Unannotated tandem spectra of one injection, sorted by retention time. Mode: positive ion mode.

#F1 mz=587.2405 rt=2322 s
(211.1801,208)
(212.1893,49)
(264.2401,38)
(340.0217,62)
(342.0355,131)
(529.4216,31)
(551.7036,32)
(567.9843,54)
(569.4346,353)
(570.2679,999)

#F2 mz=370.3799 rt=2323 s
(129.0458,137)
(147.0493,151)
(149.0868,38)
(241.1426,167)
(259.1476,450)
(268.3018,140)
(282.1166,50)
(283.1762,153)
(287.1048,38)
(300.9288,42)
(311.3062,61)
(326.4015,330)
(353.4165,999)
(354.3356,53)
(355.1469,512)
(356.2141,32)

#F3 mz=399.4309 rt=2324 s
(128.9767,115)
(199.1183,142)
(231.2878,33)
(255.1581,759)
(273.2190,161)
(299.1532,999)
(311.2946,51)
(339.3131,47)
(340.9768,53)
(381.2796,242)
(382.3278,45)

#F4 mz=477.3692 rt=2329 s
(102.0710,61)
(123.1209,126)
(138.1243,52)
(151.1846,63)
(179.1241,114)
(239.2276,81)
(257.1481,58)
(295.2885,52)
(419.4300,151)
(420.2882,128)
(421.4717,95)
(431.3941,200)
(432.4519,188)
(433.4273,101)
(441.7224,83)
(459.4346,999)
(460.4785,369)
(469.1981,140)

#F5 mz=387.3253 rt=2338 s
(129.0135,31)
(173.1091,124)
(201.0562,999)
(202.1583,41)
(219.1668,56)
(243.2215,32)
(329.2139,51)
(331.2180,72)
(341.2840,35)
(369.3237,155)
(370.3801,71)

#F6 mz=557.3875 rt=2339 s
(419.4720,97)
(439.4902,100)
(469.3514,134)
(497.3459,186)
(499.4010,156)
(501.4928,103)
(504.4149,69)
(511.6109,82)
(514.0464,65)
(521.8684,117)
(522.5443,81)
(525.3602,115)
(538.6990,274)
(539.5590,682)
(540.5364,999)
(545.5241,96)
(548.7577,146)
(549.4175,76)

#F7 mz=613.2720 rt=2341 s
(313.2348,99)
(342.4185,98)
(356.3739,241)
(357.2056,287)
(358.2311,281)
(459.5271,122)
(481.8327,117)
(497.2238,138)
(509.7137,108)
(529.1443,258)
(553.5766,270)
(555.6073,274)
(565.3666,113)
(580.3718,177)
(581.4738,118)
(594.6420,248)
(595.7512,999)
(596.5911,525)

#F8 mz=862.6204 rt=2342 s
(264.2117,38)
(520.6302,494)
(538.6094,144)
(774.6429,92)
(775.6700,56)
(802.8575,48)
(803.5856,179)
(844.7255,999)

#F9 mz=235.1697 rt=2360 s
(95.1136,36)
(118.0106,999)
(132.1393,78)
(133.1190,54)
(139.1123,51)
(151.0931,34)
(165.1706,48)
(175.1022,49)
(179.1574,116)
(189.1301,60)
(193.1038,102)
(207.1694,43)
(217.1724,294)

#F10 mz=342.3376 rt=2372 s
(94.9363,297)
(95.9525,367)
(106.1361,330)
(134.8193,356)
(144.8446,305)
(150.9606,404)
(191.0467,304)
(230.0195,378)
(282.3167,999)
(304.0801,328)
(304.8913,324)
(311.2959,861)
(326.2531,346)

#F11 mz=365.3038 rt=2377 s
(95.0855,610)
(97.1009,483)
(109.1017,999)
(113.0599,508)
(123.1169,994)
(126.0525,426)
(159.8324,369)
(307.2733,360)
(347.3287,470)
(355.1748,322)

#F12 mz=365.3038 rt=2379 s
(111.0733,44)
(137.0974,42)
(179.1767,34)
(203.0235,43)
(227.2669,104)
(239.1497,39)
(248.0814,38)
(264.2587,35)
(279.1961,42)
(281.3183,100)
(289.3551,43)
(293.1187,41)
(303.3257,42)
(305.3373,109)
(309.3229,38)
(337.3016,51)
(347.4247,999)
(348.4092,105)

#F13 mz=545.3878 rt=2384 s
(277.1288,165)
(315.3604,173)
(355.2446,177)
(413.3351,297)
(453.5535,165)
(482.4458,299)
(485.4492,409)
(486.3454,276)
(487.4359,777)
(489.4487,459)
(499.5241,146)
(500.5257,499)
(509.4951,437)
(510.5600,384)
(526.7798,343)
(527.6006,999)
(528.5205,625)
(536.9523,221)

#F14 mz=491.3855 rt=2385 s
(122.9742,61)
(167.1037,38)
(173.0242,32)
(239.1534,39)
(270.3160,42)
(305.2683,81)
(311.3224,37)
(377.1436,35)
(379.4327,39)
(431.5054,150)
(433.4637,66)
(435.3798,44)
(448.2379,52)
(455.8330,68)
(461.6624,37)
(473.4925,999)
(474.4037,108)
(482.7905,328)

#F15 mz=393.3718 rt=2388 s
(113.0199,102)
(114.1004,119)
(149.0036,140)
(149.9356,260)
(151.0572,146)
(165.0974,88)
(263.2154,99)
(280.0274,229)
(281.1974,216)
(291.1523,98)
(309.2629,76)
(333.2317,126)
(335.3402,103)
(347.2815,72)
(357.3776,275)
(365.3720,84)
(375.3491,999)
(376.2820,407)

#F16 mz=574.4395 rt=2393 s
(245.2495,167)
(285.2202,206)
(313.3178,183)
(314.3481,222)
(339.3613,287)
(340.3821,220)
(436.8131,166)
(439.6942,258)
(469.5229,191)
(489.2846,233)
(500.3733,163)
(511.4794,169)
(515.4806,314)
(518.4733,550)
(529.4785,171)
(555.6823,173)
(556.4785,999)
(557.3801,702)

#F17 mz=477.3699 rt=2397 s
(102.1281,97)
(207.0535,107)
(349.3736,73)
(357.3319,44)
(392.1728,62)
(393.2712,73)
(417.4023,96)
(419.2457,202)
(420.3753,92)
(421.3166,204)
(431.5120,130)
(432.4484,468)
(433.7399,50)
(443.4543,46)
(458.4890,66)
(459.5406,999)
(460.4451,621)
(469.0998,237)

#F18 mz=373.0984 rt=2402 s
(128.9545,47)
(266.9995,37)
(268.9956,137)
(283.2643,85)
(285.0093,145)
(286.0101,89)
(287.0071,487)
(301.0594,33)
(357.0680,999)
(363.9436,33)

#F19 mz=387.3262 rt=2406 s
(173.0938,121)
(201.1024,999)
(219.2012,129)
(243.2915,124)
(369.4041,108)

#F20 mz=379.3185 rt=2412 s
(137.1182,73)
(151.0618,122)
(165.1511,61)
(193.1690,85)
(235.1525,50)
(239.2387,107)
(253.1809,54)
(267.2777,85)
(281.1443,95)
(295.2524,94)
(309.3298,73)
(333.3706,123)
(343.3049,158)
(347.2129,53)
(361.3368,999)
(362.3489,139)
(369.8063,58)
(371.0807,79)

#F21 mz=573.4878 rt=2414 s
(161.0998,35)
(235.2585,55)
(265.2985,40)
(311.2822,55)
(313.2395,299)
(321.3931,48)
(339.3729,146)
(384.2997,38)
(461.3269,154)
(468.5356,77)
(470.9799,53)
(489.1747,52)
(517.3912,999)
(518.3387,140)
(536.8566,53)
(537.5681,48)
(555.5258,171)
(556.5491,119)

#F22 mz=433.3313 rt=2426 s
(83.0473,66)
(85.0570,653)
(99.0589,163)
(113.1018,31)
(127.0217,957)
(141.0290,926)
(148.9670,159)
(167.0103,78)
(273.8664,36)
(275.1276,989)
(289.0768,719)
(293.1593,999)
(307.1693,577)
(321.0546,46)
(415.4924,79)

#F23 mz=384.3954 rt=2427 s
(170.9855,55)
(175.1762,32)
(197.1897,31)
(237.2111,41)
(255.2350,49)
(284.3400,44)
(300.0492,39)
(311.2655,67)
(324.4038,133)
(328.2484,57)
(329.8246,43)
(339.3955,123)
(343.3741,49)
(347.3449,50)
(348.3130,34)
(349.4027,66)
(366.3994,999)
(367.4324,507)

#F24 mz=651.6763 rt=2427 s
(124.1037,59)
(164.9196,84)
(184.0736,999)
(185.0770,166)
(262.1438,56)
(288.9122,59)
(307.1107,115)
(320.9679,59)
(326.3420,718)
(363.1713,170)
(580.1408,59)
(583.7898,54)
(610.7990,52)

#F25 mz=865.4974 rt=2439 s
(124.9372,15)
(176.9914,18)
(184.0741,21)
(220.2101,11)
(463.2196,256)
(481.2311,82)
(509.2046,363)
(527.2150,124)
(539.4233,11)
(682.6615,15)
(806.7302,12)
(825.4005,12)
(850.9175,13)
(865.4974,999)

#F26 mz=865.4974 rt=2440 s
(463.2642,537)
(464.1559,39)
(481.2614,46)
(509.2557,999)
(510.2623,123)
(511.3926,40)
(527.3723,35)
(780.8161,78)
(805.7670,65)
(806.6299,70)
(847.5656,85)

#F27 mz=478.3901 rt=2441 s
(154.1378,70)
(419.3629,35)
(433.4760,121)
(434.3720,999)
(461.3961,169)

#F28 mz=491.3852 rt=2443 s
(123.0008,70)
(233.0676,43)
(270.2284,55)
(291.2147,79)
(331.2650,59)
(349.3874,52)
(379.4661,58)
(393.4732,54)
(406.1995,53)
(419.4871,48)
(429.4700,45)
(431.4655,385)
(435.4611,201)
(448.9090,70)
(472.7689,124)
(473.5496,999)
(475.2494,109)
(483.1012,207)

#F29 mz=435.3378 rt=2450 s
(85.0742,274)
(86.0829,130)
(127.1425,390)
(141.1378,368)
(142.1143,338)
(275.1797,130)
(276.1795,320)
(277.1322,332)
(290.1726,269)
(291.1443,397)
(294.2043,246)
(295.2017,259)
(308.1910,171)
(309.3188,147)
(323.0446,270)
(375.3020,208)
(377.4200,348)
(417.4166,999)

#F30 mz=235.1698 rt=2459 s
(118.0550,999)
(151.0083,54)
(174.9043,41)
(179.1346,106)
(189.2374,54)
(193.1031,37)
(217.2246,123)
(218.1635,44)

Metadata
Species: Homo sapiens
Mass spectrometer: LTQ Orbitrap Velos
Study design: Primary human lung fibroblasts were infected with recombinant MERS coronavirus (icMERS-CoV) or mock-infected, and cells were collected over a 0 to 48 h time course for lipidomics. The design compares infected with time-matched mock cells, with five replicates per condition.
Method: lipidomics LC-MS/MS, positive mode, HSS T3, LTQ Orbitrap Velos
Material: primary lung fibroblasts
Treatment: mock infection (no virus)
Time: 36 h
Dataset: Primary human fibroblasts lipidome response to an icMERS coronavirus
